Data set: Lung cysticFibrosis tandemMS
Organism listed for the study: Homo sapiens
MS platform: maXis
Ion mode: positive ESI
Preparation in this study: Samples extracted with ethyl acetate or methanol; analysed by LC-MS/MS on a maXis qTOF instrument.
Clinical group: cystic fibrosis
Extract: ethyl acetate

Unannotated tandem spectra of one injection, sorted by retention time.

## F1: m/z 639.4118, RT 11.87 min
126.066(5);250.250(5);264.269(5);283.265(6);339.285(5);375.204(7);376.840(5);469.238(5)
569.315(7);571.420(5);617.656(5);618.600(7);637.299(8);639.406(100)

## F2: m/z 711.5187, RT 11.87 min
133.088(10);174.947(11);352.909(11);361.266(10);478.885(11);495.262(13);643.527(100);644.532(29)
647.294(12);653.576(11);663.629(11);664.444(11);671.422(11);709.457(15)

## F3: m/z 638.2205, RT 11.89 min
158.961(94);226.948(59);295.941(27);339.289(42);362.928(79);366.375(39);430.910(100);569.315(40)
618.631(28);635.116(66);635.445(31);636.106(43);636.438(35);638.216(91)

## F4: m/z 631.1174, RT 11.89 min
133.090(8);158.965(18);200.090(7);226.952(35);227.953(13);362.928(20);368.385(8);430.911(16)
498.299(8);498.905(11);501.872(7);628.368(13);629.538(8);631.114(100)

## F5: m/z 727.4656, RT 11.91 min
129.991(10);158.972(9);184.076(7);226.960(9);353.200(9);469.932(9);538.950(8);550.933(8)
658.626(10);659.632(8);661.856(7);723.510(7);725.433(13);727.461(100)

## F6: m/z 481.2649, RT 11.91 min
122.920(9);123.121(8);141.126(9);149.024(9);211.135(11);297.146(8);311.837(9);384.151(11)
393.202(10);415.241(8);431.269(10);442.300(9);474.298(10);481.262(100)

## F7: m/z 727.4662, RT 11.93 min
158.967(8);159.123(6);226.961(7);334.662(6);463.241(6);488.274(6);560.322(5);601.281(6)
657.988(6);658.373(10);661.484(6);686.430(13);725.447(6);727.462(100)

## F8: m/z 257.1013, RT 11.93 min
133.083(12);171.090(6);187.057(4);211.158(7);223.779(4);226.166(6);233.054(6);239.144(9)
240.154(4);241.179(4);255.111(6);257.100(100)

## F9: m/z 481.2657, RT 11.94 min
133.010(7);177.112(7);243.943(7);245.112(9);259.079(8);274.102(7);293.174(17);354.941(8)
374.846(7);413.217(8);414.029(8);441.300(18);478.410(7);481.263(100)

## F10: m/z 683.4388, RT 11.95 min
208.887(4);261.107(4);264.261(4);283.262(4);355.065(4);458.309(5);557.425(4);613.341(5)
614.342(6);615.495(14);616.497(13);617.511(10);618.505(8);683.433(100)

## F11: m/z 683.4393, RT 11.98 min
226.953(4);277.107(5);277.932(4);310.089(4);317.210(4);523.802(4);547.407(4);614.345(5)
615.491(20);616.493(7);619.529(8);642.201(4);681.437(4);683.431(100)

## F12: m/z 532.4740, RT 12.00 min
167.090(3);226.948(12);283.167(3);342.182(3);362.931(4);366.123(4);379.291(3);436.211(3)
469.883(4);475.259(4);529.319(11);529.814(5);530.302(5);532.470(100)
